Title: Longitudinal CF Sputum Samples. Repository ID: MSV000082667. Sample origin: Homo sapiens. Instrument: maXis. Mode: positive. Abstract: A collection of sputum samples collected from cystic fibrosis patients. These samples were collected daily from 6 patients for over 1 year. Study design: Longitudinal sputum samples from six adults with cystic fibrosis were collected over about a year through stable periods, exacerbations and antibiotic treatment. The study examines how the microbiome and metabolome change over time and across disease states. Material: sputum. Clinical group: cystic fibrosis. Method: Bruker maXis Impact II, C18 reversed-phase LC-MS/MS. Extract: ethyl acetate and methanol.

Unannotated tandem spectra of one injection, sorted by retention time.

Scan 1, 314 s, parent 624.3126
120.0733	4
123.0391	7
129.0963	4
413.9781	4
457.9752	4
475.9931	5
540.0086	22
541.0046	4
558.0188	13
622.0288	100

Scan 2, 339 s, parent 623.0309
86.0920	26
289.9445	18
393.9725	17
415.9730	21
455.9845	24
475.9983	25
477.9920	25
540.0070	100
558.0216	26
623.0300	74

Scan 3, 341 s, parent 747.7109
104.0496	100
120.0782	69
201.0647	36
202.0812	34
207.1118	43
246.0898	61
315.1129	31
329.1477	35
333.1240	43
435.1709	32

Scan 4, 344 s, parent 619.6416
86.0910	23
123.0363	30
211.0938	21
331.9554	20
393.9733	30
413.9821	30
475.9924	41
477.9886	65
540.0035	100
558.0197	37

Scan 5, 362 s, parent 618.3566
72.0751	46
86.0915	100
101.0678	55
120.0780	79
234.1242	85
258.1067	82
390.1791	52
405.1783	59
519.2173	48
540.0063	100

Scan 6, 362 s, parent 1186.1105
159.0907	14
173.0882	7
213.0841	20
284.1259	19
350.2200	7
401.2052	100
402.2106	16
403.1994	6
502.2547	13
756.4450	6

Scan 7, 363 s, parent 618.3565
86.0892	62
101.0653	33
110.0665	71
123.0391	42
223.0974	31
234.1231	68
258.1048	30
393.9803	38
540.0051	100
558.0176	59

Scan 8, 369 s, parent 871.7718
86.0920	31
104.0489	21
127.0840	45
143.1156	31
175.0878	50
203.0837	61
260.1075	100
345.1953	46
716.8967	21
717.3998	19

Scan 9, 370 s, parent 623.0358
136.0742	26
341.1587	20
393.9701	25
455.9863	30
457.9792	20
475.9946	26
477.9937	40
540.0099	100
558.0179	33
623.0331	76

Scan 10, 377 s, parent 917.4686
86.0920	15
110.0682	11
120.0768	8
129.1010	9
136.0723	10
565.9621	22
657.9776	8
677.9766	66
789.9892	100
790.9896	11

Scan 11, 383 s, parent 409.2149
97.0614	4
122.0610	5
164.1031	8
172.0382	100
173.0412	10
190.0495	29
191.0506	8
335.1422	18
353.1502	11

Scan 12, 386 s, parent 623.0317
123.0369	18
136.0730	21
351.1814	20
393.9730	24
415.9705	18
455.9901	51
475.9889	37
477.9856	32
540.0020	100
623.0336	67

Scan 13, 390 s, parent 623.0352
237.1123	18
293.1366	26
351.9568	27
367.1827	16
475.9920	29
477.9931	48
540.0068	68
541.0099	21
558.0178	42
623.0285	100

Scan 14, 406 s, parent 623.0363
165.0896	16
193.0847	16
393.9633	24
413.9758	20
415.9703	21
455.9909	23
457.9893	16
477.9909	25
540.0051	100
558.0161	21

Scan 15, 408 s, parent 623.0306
295.1530	23
331.9571	27
393.9741	30
415.9717	24
455.9844	27
475.9941	25
477.9869	41
540.0115	100
558.0193	30
623.0318	71

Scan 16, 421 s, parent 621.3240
123.0390	42
136.0727	57
329.1631	30
455.9806	29
475.9934	50
477.9898	100
540.0059	87
558.0231	33

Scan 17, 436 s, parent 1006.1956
84.0403	16
101.0664	58
120.0787	16
136.0732	100
187.1426	77
215.1391	47
283.1296	40
284.1281	33
343.1999	38
447.1893	32

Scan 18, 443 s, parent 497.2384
121.0616	64
171.0769	33
179.0854	55
205.0656	47
251.1416	38
265.1581	62
275.1443	85
293.1533	100
295.1497	37
313.1597	37

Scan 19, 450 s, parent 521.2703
86.0929	6
104.1051	19
124.9967	5
181.0805	6
184.0727	100
185.0751	4
195.0039	5
337.2829	4
339.2911	5
481.2310	9

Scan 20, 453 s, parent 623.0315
197.0830	23
237.1124	22
283.1210	26
351.9654	24
393.9766	22
455.9899	28
475.9897	35
477.9861	48
540.0026	92
623.0324	100

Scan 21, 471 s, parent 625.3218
123.0386	8
181.0822	7
279.1194	8
295.1500	8
393.9720	7
475.9982	8
540.0092	22
541.0070	9
622.0308	100
623.0333	24

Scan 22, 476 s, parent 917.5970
104.1014	27
339.2884	51
420.2796	14
438.3003	34
480.3139	18
482.3616	100
483.3681	36
677.9778	27
789.9901	45
790.9885	15

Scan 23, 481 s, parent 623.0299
123.0383	29
181.0831	22
209.0847	16
311.1416	18
351.1833	19
367.1752	18
476.0015	22
540.0069	100
558.0203	23
623.0306	52

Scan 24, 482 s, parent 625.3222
123.0379	17
137.0540	11
255.1226	7
323.1481	8
325.1582	7
477.9873	13
540.0074	18
558.0162	12
622.0310	100
623.0264	24

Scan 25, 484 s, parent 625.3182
123.0375	17
177.0873	7
237.1079	7
351.9671	6
393.9676	8
413.9713	6
540.0063	14
558.0206	10
622.0303	100
623.0286	28

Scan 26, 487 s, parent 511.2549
86.0921	15
104.1027	79
105.1063	10
124.9975	21
166.0608	11
184.0716	100
185.0718	12
253.1016	7
508.3787	41
509.3754	14

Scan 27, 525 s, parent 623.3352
123.0388	52
179.0672	27
181.0849	33
223.0935	33
237.1082	27
393.9706	33
455.9865	33
475.9962	27
477.9835	44
540.0041	100

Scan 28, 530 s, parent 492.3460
98.9814	11
155.0087	11
193.0860	6
320.3322	100
321.3378	30
338.3439	23
339.3447	9
418.3159	6
474.3398	7
492.3413	7

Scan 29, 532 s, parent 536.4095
86.0910	15
104.1025	100
121.0584	8
123.0360	9
124.9983	20
137.0571	8
184.0722	66
209.0798	9
223.0907	9
536.4070	35

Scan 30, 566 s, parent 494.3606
84.0782	6
98.9779	6
123.0397	8
155.0084	6
322.3479	100
323.3502	20
340.3581	16
341.3617	8
420.3233	7
494.3615	5

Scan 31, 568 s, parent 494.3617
84.0766	6
123.0402	4
155.0088	5
193.0827	4
322.3478	100
323.3497	25
340.3574	18
341.3622	5
420.3238	5
494.3604	5

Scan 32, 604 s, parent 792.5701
86.0913	4
109.0983	4
184.0720	100
185.0756	8
186.0763	4
341.3055	4
352.2874	6
603.5353	4
605.5502	38
606.5532	19

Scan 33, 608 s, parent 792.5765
86.0917	3
123.0378	4
184.0717	100
185.0747	9
186.0767	4
339.2902	5
341.3041	4
352.2844	4
605.5529	28
606.5538	15

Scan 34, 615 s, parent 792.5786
86.0918	5
184.0723	100
185.0753	12
186.0776	4
267.2675	4
605.5504	31
606.5504	10

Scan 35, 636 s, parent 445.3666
95.0830	5
121.1007	7
123.0387	15
139.0703	5
177.0859	5
255.1184	7
313.1613	7
443.3517	6
445.3671	100

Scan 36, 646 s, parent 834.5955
184.0715	87
224.2377	13
236.2367	100
237.2405	14
254.2473	18
264.2681	82
265.2725	17
282.2800	15
492.4790	56
493.4813	21

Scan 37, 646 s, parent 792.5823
86.0918	4
124.9969	4
146.9786	4
184.0722	100
185.0750	10
186.0763	4
605.5516	17
606.5545	6

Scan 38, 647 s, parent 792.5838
124.9978	4
146.9787	3
184.0723	100
185.0762	11
186.0762	3
605.5505	21
606.5563	10
607.5568	3

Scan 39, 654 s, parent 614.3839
123.0393	20
138.0527	81
144.0651	14
168.0635	21
181.0806	17
186.0744	13
204.0872	11
264.2692	100
265.2739	30
282.2809	21

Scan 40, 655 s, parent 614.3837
123.0380	8
126.0508	8
138.0522	66
139.0564	6
168.0634	14
204.0870	8
252.2692	15
264.2693	100
265.2715	18
282.2786	12

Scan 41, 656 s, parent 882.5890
86.0933	4
123.0383	8
184.0722	100
185.0756	4
221.1176	4
253.1334	3
283.0239	5
339.2873	4
627.5359	4
882.5928	24

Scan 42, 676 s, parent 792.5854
184.0720	100
185.0758	10
186.0763	5
605.5527	11
606.5529	4

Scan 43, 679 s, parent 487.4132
123.0374	4
123.1119	3
181.0860	5
195.0966	3
223.0947	4
269.1410	3
485.3954	10
487.4129	100

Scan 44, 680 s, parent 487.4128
123.0415	7
138.0621	5
165.0882	7
223.0963	5
297.1340	4
335.1867	5
401.2912	6
485.3300	6
485.3942	17
487.4139	100

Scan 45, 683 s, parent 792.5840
184.0723	100
185.0760	12
186.0762	3
605.5511	11
606.5558	5
735.5297	3

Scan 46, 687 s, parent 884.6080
123.0394	3
137.0527	2
181.0806	2
184.0737	11
193.0819	2
209.0808	3
237.1101	3
283.0232	5
627.5397	4
884.6066	100

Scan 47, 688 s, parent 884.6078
123.0390	1
137.0525	1
181.0827	1
184.0719	12
237.1092	1
253.1091	1
255.1181	2
293.1376	1
313.1731	1
884.6056	100

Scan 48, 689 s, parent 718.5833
184.0721	100
185.0753	6
264.2690	5
282.2793	14
300.2881	9
318.3027	7
538.5190	33
539.5215	9
556.5239	7
557.5432	5

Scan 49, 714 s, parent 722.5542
95.0813	5
123.0392	7
137.0544	5
164.0066	5
184.0717	97
185.0778	7
279.2716	5
337.2747	12
361.2748	8
722.5552	100

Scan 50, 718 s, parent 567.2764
123.0389	25
137.0540	13
181.0829	14
209.0771	13
282.2794	100
283.2830	14
299.3069	19
310.3114	98
311.3174	19
327.3374	27

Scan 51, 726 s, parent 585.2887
123.0382	100
137.0541	38
195.0952	22
223.0943	26
237.1105	27
253.1050	31
283.1133	27
313.1592	36
337.1625	21
351.1828	22

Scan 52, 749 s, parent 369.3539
95.0819	56
107.0829	44
109.0972	50
121.0969	33
133.0995	30
135.1138	30
147.1145	100
161.1300	94
175.1434	29
369.3551	70

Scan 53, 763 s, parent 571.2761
121.0582	36
123.0388	100
137.0543	40
181.0830	75
195.0984	43
197.0792	60
209.0786	64
255.1193	33
295.1177	33
569.4935	42

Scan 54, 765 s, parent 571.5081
123.0387	33
137.0556	16
181.0817	17
193.0842	11
195.0982	11
251.1244	10
253.1055	10
267.1178	10
569.4942	15
571.5072	100

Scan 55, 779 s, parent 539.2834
123.0379	13
137.0536	8
181.0823	10
193.0839	10
237.1111	11
252.2700	15
264.2685	100
265.2739	13
282.2795	21
295.1190	9

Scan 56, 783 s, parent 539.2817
123.0380	41
137.0553	26
179.1016	17
181.0828	28
221.1157	16
237.1087	15
252.2690	25
264.2689	100
265.2751	31
282.2787	25

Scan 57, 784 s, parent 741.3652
121.0614	15
123.0378	33
137.0550	22
181.0807	23
184.0733	100
193.0826	17
195.0977	17
209.0771	20
255.1224	17
329.1623	18

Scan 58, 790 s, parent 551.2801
121.0611	43
123.0403	100
137.0538	48
181.0836	52
193.0816	51
195.1003	48
235.1296	53
237.1106	50
279.1208	49
295.1515	41

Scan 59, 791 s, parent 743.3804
123.0394	26
137.0555	25
179.0659	14
181.0807	26
184.0724	100
195.1017	15
197.0769	18
209.0768	12
221.1147	13
385.1849	15

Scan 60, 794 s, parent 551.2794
123.0381	100
137.0555	62
193.0841	87
197.0800	40
223.0934	36
237.1088	40
279.1215	52
307.1558	52
363.1817	49
549.3062	40
